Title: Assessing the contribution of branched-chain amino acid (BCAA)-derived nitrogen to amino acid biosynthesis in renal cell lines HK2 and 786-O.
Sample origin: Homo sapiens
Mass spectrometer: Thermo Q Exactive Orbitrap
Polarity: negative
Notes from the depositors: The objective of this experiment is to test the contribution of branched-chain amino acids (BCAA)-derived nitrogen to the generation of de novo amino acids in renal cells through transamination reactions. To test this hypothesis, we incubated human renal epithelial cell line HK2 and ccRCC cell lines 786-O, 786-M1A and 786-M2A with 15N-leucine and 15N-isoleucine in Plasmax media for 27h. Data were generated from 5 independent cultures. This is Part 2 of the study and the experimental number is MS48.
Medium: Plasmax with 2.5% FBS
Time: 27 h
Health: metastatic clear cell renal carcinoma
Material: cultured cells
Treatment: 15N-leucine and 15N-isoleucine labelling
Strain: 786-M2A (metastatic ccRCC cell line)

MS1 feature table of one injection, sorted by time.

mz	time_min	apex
233.021	4.76	9.9e4
232.026	4.76	8.6e4
228.018	4.76	7.5e4
121.029	4.78	6.4e5
140.978	4.78	9.0e4
319.076	4.78	7.1e4
272.883	4.80	1.7e5
150.039	4.80	7.1e4
105.936	4.84	5.9e5
173.957	4.84	3.9e5
96.977	4.84	2.3e5
157.025	4.84	1.5e5
156.943	4.84	8.3e4
76.970	4.87	2.3e5
138.019	4.89	4.8e5
244.170	4.91	7.9e4
84.009	4.93	4.0e5
96.009	4.93	1.9e5
121.029	4.97	6.6e5
85.029	4.97	2.9e5
203.070	4.97	5.8e4
174.954	4.99	2.8e5
125.900	4.99	2.6e5
76.970	4.99	2.3e5
233.924	4.99	1.4e5
283.078	5.02	2.3e5
155.947	5.02	8.2e4
205.088	5.02	6.3e4
116.959	5.02	6.3e4
411.089	5.02	5.9e4
103.999	5.04	4.1e5
331.028	5.04	2.4e5
90.971	5.04	2.4e5
371.021	5.04	1.6e5
292.891	5.04	8.0e4
424.172	5.04	6.8e4
94.993	5.04	6.1e4
147.030	5.04	5.4e4
151.026	5.06	6.7e5
129.092	5.06	6.1e5
170.082	5.06	9.5e4
204.079	5.06	9.1e4
203.072	5.06	8.9e4
203.074	5.06	7.3e4
121.029	5.08	6.5e5
105.936	5.08	5.9e5
377.047	5.08	2.0e5
288.060	5.08	1.8e5
215.023	5.08	1.2e5
473.118	5.08	1.1e5
154.947	5.10	7.9e5
95.980	5.10	3.5e5
107.934	5.10	2.9e5
429.154	5.10	2.6e5
116.050	5.10	1.6e5
222.098	5.10	1.5e5
451.136	5.10	1.4e5
407.172	5.10	7.1e4
138.019	5.12	5.1e5
265.057	5.12	2.9e5
125.900	5.12	2.7e5
285.093	5.12	1.1e5
149.045	5.12	7.7e4
142.066	5.12	5.6e4
579.082	5.14	9.2e4
203.090	5.14	8.8e4
513.110	5.14	7.4e4
94.993	5.14	5.4e4
180.033	5.16	1.0e5
436.993	5.18	1.5e5
123.902	5.21	7.0e5
95.980	5.21	3.4e5
542.957	5.21	5.8e4
476.985	5.23	8.2e4
76.970	5.29	2.5e5
125.900	5.29	2.4e5
115.040	5.29	1.9e5
117.068	5.29	1.0e5
121.029	5.31	6.6e5
105.019	5.31	2.7e5
277.144	5.33	5.6e4
78.919	5.35	3.6e5
146.966	5.38	4.3e5
80.917	5.38	4.0e5
125.900	5.38	1.7e5
264.160	5.38	5.9e4
84.009	5.40	3.3e5
85.029	5.40	2.9e5
117.068	5.42	2.3e5
116.928	5.46	4.4e5
140.919	5.46	3.8e5
334.896	5.46	1.7e5
268.924	5.46	5.7e4
194.939	5.46	5.5e4
78.919	5.48	5.8e5
243.062	5.48	2.0e5
158.851	5.48	7.4e4
90.971	5.50	2.6e5
117.069	5.50	2.4e5
226.760	5.50	8.6e4
146.082	5.50	8.5e4
400.867	5.52	1.0e5
138.019	5.55	5.1e5
260.780	5.55	1.2e5
253.883	5.55	9.3e4
80.917	5.57	8.6e5
330.861	5.57	3.4e5
224.762	5.57	3.2e5
249.781	5.57	1.8e5
294.903	5.57	1.6e5
251.780	5.57	1.3e5
256.784	5.57	1.2e5
167.851	5.59	8.6e5
254.882	5.59	8.6e5
252.884	5.59	7.9e5
222.764	5.59	4.6e5
171.847	5.59	3.9e5
258.782	5.59	2.1e5
220.766	5.59	2.0e5
260.980	5.59	1.5e5
247.783	5.59	1.1e5
160.849	5.59	9.8e4
255.881	5.59	8.6e4
96.985	5.59	6.6e4
314.848	5.59	5.3e4
78.919	5.61	7.2e5
142.917	5.61	5.5e5
76.970	5.61	2.3e5
125.900	5.61	1.7e5
258.982	5.61	1.5e5
200.053	5.61	6.1e4
408.838	5.61	5.3e4
332.859	5.63	3.7e5
300.008	5.63	2.4e5
302.006	5.63	2.2e5
410.836	5.63	5.6e4
180.826	5.65	6.2e4
140.919	5.67	5.3e5
117.068	5.67	3.0e5
163.896	5.67	2.9e5
96.977	5.67	2.3e5
255.132	5.67	9.8e4
156.064	5.67	9.5e4
256.878	5.67	5.8e4
377.982	5.67	5.3e4
146.966	5.70	4.2e5
85.029	5.70	2.9e5
200.023	5.70	1.6e5
290.036	5.70	1.3e5
267.748	5.70	6.9e4
269.745	5.70	6.6e4
164.092	5.72	9.0e4
164.114	5.72	7.6e4
220.007	5.72	7.0e4
214.832	5.74	3.2e5
165.894	5.74	3.0e5
271.233	5.74	7.5e4
184.822	5.74	6.5e4
103.999	5.76	3.6e5
144.975	5.76	2.8e5
127.897	5.76	2.6e5
182.824	5.76	1.1e5
208.104	5.76	6.5e4
96.970	5.78	6.9e5
125.900	5.78	6.1e5
178.815	5.78	4.6e5
117.069	5.78	3.3e5
134.894	5.78	2.7e5
223.798	5.78	2.6e5
90.971	5.78	2.4e5
221.800	5.78	2.2e5
180.812	5.78	2.1e5
225.795	5.78	1.5e5
298.087	5.78	1.3e5
219.142	5.78	5.5e4
263.182	5.80	1.5e5
176.817	5.82	3.2e5
95.980	5.82	3.1e5
98.967	5.85	5.4e5
138.875	5.85	1.5e5
184.077	5.85	8.1e4
176.027	5.85	5.5e4
121.029	5.87	6.6e5
182.080	5.87	2.4e5
123.115	5.87	2.0e5
76.970	5.87	2.0e5
174.030	5.87	1.6e5
94.925	5.87	1.4e5
133.087	5.87	6.0e4
286.890	5.87	5.8e4
136.877	5.89	1.3e5
246.897	5.89	9.5e4
215.781	5.89	8.4e4
119.947	5.91	2.0e5
213.784	5.91	1.2e5
180.926	5.91	9.6e4
121.944	5.91	8.2e4
94.993	5.91	6.1e4
129.092	5.93	6.2e5
219.166	5.93	8.6e4
